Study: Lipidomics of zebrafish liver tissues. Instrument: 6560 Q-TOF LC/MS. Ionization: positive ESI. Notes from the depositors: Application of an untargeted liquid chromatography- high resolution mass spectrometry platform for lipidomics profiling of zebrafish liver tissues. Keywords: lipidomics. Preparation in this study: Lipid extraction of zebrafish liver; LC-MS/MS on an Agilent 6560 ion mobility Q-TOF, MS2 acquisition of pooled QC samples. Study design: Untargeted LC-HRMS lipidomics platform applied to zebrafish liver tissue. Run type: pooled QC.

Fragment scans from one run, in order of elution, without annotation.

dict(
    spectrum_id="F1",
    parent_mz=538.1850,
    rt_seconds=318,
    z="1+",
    mz_values=np.array([430.086, 429.088, 391.322, 371.102, 355.067, 341.169, 341.052, 341.015, 298.343, 298.082, 282.176, 281.175, 281.053, 269.102, 266.999, 223.065, 221.086, 209.121, 209.043, 207.073, 206.163, 173.097, 135.078]),
    intensity_values=np.array([11, 31, 9, 36, 52, 18, 11, 24, 5, 22, 16, 92, 100, 18, 12, 11, 4, 50, 13, 10, 5, 32, 31])
)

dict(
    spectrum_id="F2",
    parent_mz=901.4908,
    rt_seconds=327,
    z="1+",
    mz_values=np.array([901.485, 842.563, 664.461, 627.029, 625.506, 624.507, 623.495, 548.702, 339.283, 277.107, 202.168, 157.099]),
    intensity_values=np.array([37, 5, 6, 7, 16, 100, 12, 4, 14, 10, 12, 11])
)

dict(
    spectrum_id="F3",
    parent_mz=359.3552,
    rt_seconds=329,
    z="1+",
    mz_values=np.array([341.013, 268.300, 225.158, 136.110, 105.070, 91.054, 89.061, 74.046]),
    intensity_values=np.array([4, 65, 1, 1, 2, 100, 2, 1])
)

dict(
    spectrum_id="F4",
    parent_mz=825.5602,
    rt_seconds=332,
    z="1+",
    mz_values=np.array([779.447, 766.444, 765.450, 642.454, 621.425, 261.143, 184.074, 122.104, 86.094]),
    intensity_values=np.array([3, 13, 5, 6, 3, 4, 100, 4, 5])
)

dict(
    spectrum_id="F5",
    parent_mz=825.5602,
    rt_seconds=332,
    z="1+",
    mz_values=np.array([724.435, 535.969, 434.177, 184.072, 163.151, 113.060]),
    intensity_values=np.array([3, 5, 7, 100, 5, 8])
)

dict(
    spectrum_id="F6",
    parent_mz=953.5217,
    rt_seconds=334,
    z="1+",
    mz_values=np.array([953.508, 936.070, 649.516, 638.090, 629.304, 490.226, 357.038, 355.063, 352.012, 286.989, 252.100, 89.059, 80.951, 76.074]),
    intensity_values=np.array([100, 14, 15, 14, 27, 5, 5, 13, 8, 41, 9, 20, 5, 12])
)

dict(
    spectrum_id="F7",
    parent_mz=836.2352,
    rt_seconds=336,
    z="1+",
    mz_values=np.array([651.998, 651.524, 650.516, 579.098, 575.502, 445.115, 440.110, 429.090, 400.986, 388.392, 372.098, 371.100, 356.440, 356.068, 355.070, 343.022, 341.010, 281.050, 266.999, 223.067, 222.092, 216.144, 91.052, 85.099]),
    intensity_values=np.array([5, 33, 5, 10, 31, 19, 10, 62, 6, 21, 17, 38, 7, 6, 100, 4, 25, 25, 20, 5, 13, 17, 28, 19])
)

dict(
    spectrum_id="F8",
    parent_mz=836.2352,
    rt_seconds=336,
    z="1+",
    mz_values=np.array([802.156, 780.980, 651.516, 650.520, 579.103, 577.122, 576.508, 564.068, 563.061, 519.099, 505.085, 504.109, 490.049, 430.085, 429.087, 371.100, 356.066, 355.068, 315.345, 297.082, 286.312, 281.049, 227.176, 159.113, 156.040]),
    intensity_values=np.array([7, 14, 10, 18, 33, 9, 9, 8, 9, 5, 10, 14, 11, 6, 38, 35, 9, 100, 10, 14, 9, 29, 32, 11, 10])
)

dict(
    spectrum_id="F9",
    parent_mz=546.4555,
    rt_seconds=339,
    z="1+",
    mz_values=np.array([527.082, 301.207, 269.130, 267.037, 257.176, 209.040, 125.093, 101.119, 100.111, 60.056]),
    intensity_values=np.array([21, 16, 13, 28, 30, 15, 27, 28, 100, 13])
)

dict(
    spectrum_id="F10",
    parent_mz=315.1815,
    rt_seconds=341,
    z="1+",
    mz_values=np.array([273.261, 105.028, 62.061]),
    intensity_values=np.array([75, 50, 100])
)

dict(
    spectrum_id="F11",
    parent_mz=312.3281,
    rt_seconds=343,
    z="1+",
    mz_values=np.array([312.325, 83.046]),
    intensity_values=np.array([100, 10])
)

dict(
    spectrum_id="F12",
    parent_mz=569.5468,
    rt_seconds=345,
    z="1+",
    mz_values=np.array([569.539, 371.228, 157.084, 118.159, 85.099, 79.053]),
    intensity_values=np.array([100, 69, 15, 52, 61, 74])
)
